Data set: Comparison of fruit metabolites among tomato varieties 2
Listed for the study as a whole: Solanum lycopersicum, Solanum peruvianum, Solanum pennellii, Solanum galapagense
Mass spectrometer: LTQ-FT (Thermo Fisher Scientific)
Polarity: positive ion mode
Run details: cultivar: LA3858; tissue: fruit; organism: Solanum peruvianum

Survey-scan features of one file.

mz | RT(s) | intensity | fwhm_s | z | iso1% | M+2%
557.245 | 1069 | 2.9e4 | 8 | - | - | -
198.185 | 1069 | 1.5e4 | 20 | - | - | -
818.915 | 1069 | 1.2e4 | 40 | - | - | -
333.118 | 1071 | 3.6e4 | 8 | - | - | -
266.233 | 1071 | 3.2e4 | 50 | - | - | -
351.129 | 1071 | 2.9e4 | 7 | - | - | -
430.190 | 1071 | 2.3e4 | 12 | - | - | -
353.145 | 1072 | 7.1e4 | 14 | - | - | -
370.171 | 1072 | 2.3e4 | 8 | - | - | -
810.397 | 1072 | 2.0e4 | 64 | - | - | -
963.375 | 1072 | 1.3e4 | 8 | - | - | -
142.098 | 1074 | 5.2e4 | 16 | - | - | -
609.291 | 1074 | 1.8e4 | 7 | - | - | -
1103.703 | 1074 | 1.1e4 | 10 | - | - | -
377.042 | 1076 | 4.9e4 | 28 | - | - | -
629.257 | 1078 | 5.5e4 | 7 | - | - | -
1123.678 | 1078 | 1.1e4 | 16 | - | - | -
610.212 | 1078 | 1.0e4 | 65 | - | - | -
643.274 | 1079 | 3.2e4 | 7 | - | - | -
235.179 | 1079 | 3.0e4 | 121 | - | - | -
374.145 | 1081 | 7.1e4 | 6 | - | - | -
379.039 | 1081 | 5.2e4 | 15 | - | - | -
478.171 | 1081 | 3.1e4 | 11 | - | - | -
549.255 | 1081 | 2.4e4 | 14 | - | - | -
380.028 | 1081 | 1.6e4 | 43 | - | - | -
198.185 | 1081 | 1.4e4 | 22 | - | - | -
380.032 | 1083 | 9.4e4 | 11 | - | - | -
492.187 | 1083 | 4.9e4 | 9 | - | - | -
457.155 | 1085 | 2.8e4 | 8 | - | - | -
224.186 | 1085 | 1.1e4 | 29 | - | - | -
415.124 | 1087 | 8.1e4 | 10 | - | - | -
533.767 | 1087 | 6.2e4 | 6 | - | - | -
610.385 | 1087 | 5.0e4 | 10 | - | - | -
448.343 | 1087 | 2.8e4 | 10 | - | - | -
1119.727 | 1087 | 1.3e4 | 23 | - | - | -
949.264 | 1089 | 3.3e4 | 8 | - | - | -
249.206 | 1089 | 3.0e4 | 17 | - | - | -
142.098 | 1091 | 7.0e4 | 17 | - | - | -
387.129 | 1091 | 2.4e4 | 12 | - | - | -
469.354 | 1091 | 2.2e4 | 45 | - | - | -
430.190 | 1091 | 1.6e4 | 13 | - | - | -
612.208 | 1091 | 1.3e4 | 72 | - | - | -
610.213 | 1093 | 1.1e4 | 15 | - | - | -
391.284 | 1093 | 1.0e4 | 21 | - | - | -
711.362 | 1095 | 7.7e4 | 10 | 1 | 30 | -
657.252 | 1095 | 6.6e4 | 6 | - | - | -
488.177 | 1095 | 4.0e4 | 8 | - | - | -
711.346 | 1095 | 9.8e3 | 10 | - | - | -
266.233 | 1097 | 3.4e4 | 43 | - | - | -
540.947 | 1097 | 3.0e4 | 57 | - | - | -
357.118 | 1097 | 2.9e4 | 7 | - | - | -
143.118 | 1097 | 1.2e4 | 42 | - | - | -
1138.566 | 1099 | 8.5e4 | 7 | - | - | -
569.786 | 1099 | 4.9e4 | 7 | 2 | 46 | -
609.294 | 1099 | 1.6e4 | 35 | - | - | -
810.382 | 1099 | 1.2e4 | 25 | - | - | -
725.340 | 1101 | 3.4e4 | 7 | - | - | -
381.036 | 1101 | 1.8e4 | 71 | - | - | -
630.279 | 1102 | 5.4e4 | 7 | - | - | -
365.181 | 1102 | 3.3e4 | 7 | - | - | -
198.185 | 1102 | 1.5e4 | 23 | - | - | -
814.441 | 1104 | 4.8e4 | 16 | - | - | -
457.157 | 1106 | 9.0e4 | 8 | - | - | -
652.409 | 1106 | 6.8e4 | 6 | - | - | -
325.113 | 1106 | 1.5e4 | 12 | - | - | -
447.187 | 1112 | 7.5e4 | 8 | - | - | -
464.214 | 1112 | 5.4e4 | 8 | - | - | -
225.149 | 1114 | 4.8e4 | 7 | - | - | -
377.042 | 1114 | 4.5e4 | 23 | - | - | -
387.196 | 1114 | 2.5e4 | 6 | - | - | -
236.091 | 1114 | 2.1e4 | 5 | - | - | -
810.884 | 1114 | 1.4e4 | 38 | - | - | -
380.039 | 1114 | 7.9e3 | 14 | - | - | -
445.129 | 1116 | 6.7e4 | 9 | - | - | -
355.103 | 1116 | 3.3e4 | 7 | - | - | -
462.162 | 1116 | 2.0e4 | 23 | - | - | -
373.114 | 1118 | 9.7e4 | 9 | - | - | -
236.092 | 1118 | 5.9e4 | 7 | - | - | -
713.230 | 1118 | 5.7e4 | 6 | - | - | -
374.145 | 1118 | 4.5e4 | 9 | - | - | -
236.184 | 1118 | 4.3e4 | 35 | - | - | -
195.065 | 1118 | 3.5e4 | 9 | - | - | -
536.228 | 1120 | 8.5e4 | 7 | - | - | -
404.229 | 1120 | 3.1e4 | 11 | - | - | -
610.274 | 1120 | 1.5e4 | 50 | - | - | -
818.915 | 1120 | 1.3e4 | 11 | - | - | -
236.114 | 1120 | 9.8e3 | 21 | - | - | -
1495.795 | 1122 | 1.6e4 | 9 | - | - | -
378.043 | 1122 | 8.5e3 | 20 | - | - | -
252.217 | 1123 | 1.1e4 | 17 | - | - | -
549.280 | 1125 | 5.9e4 | 5 | - | - | -
541.258 | 1125 | 4.3e4 | 5 | - | - | -
619.210 | 1125 | 2.7e4 | 11 | - | - | -
812.221 | 1125 | 2.4e4 | 10 | - | - | -
1138.691 | 1125 | 1.6e4 | 9 | - | - | -
610.214 | 1125 | 8.1e3 | 10 | - | - | -
794.210 | 1127 | 3.8e4 | 7 | - | - | -
610.385 | 1127 | 2.7e4 | 7 | - | - | -
462.169 | 1127 | 2.0e4 | 7 | - | - | -
457.150 | 1127 | 1.9e4 | 9 | - | - | -
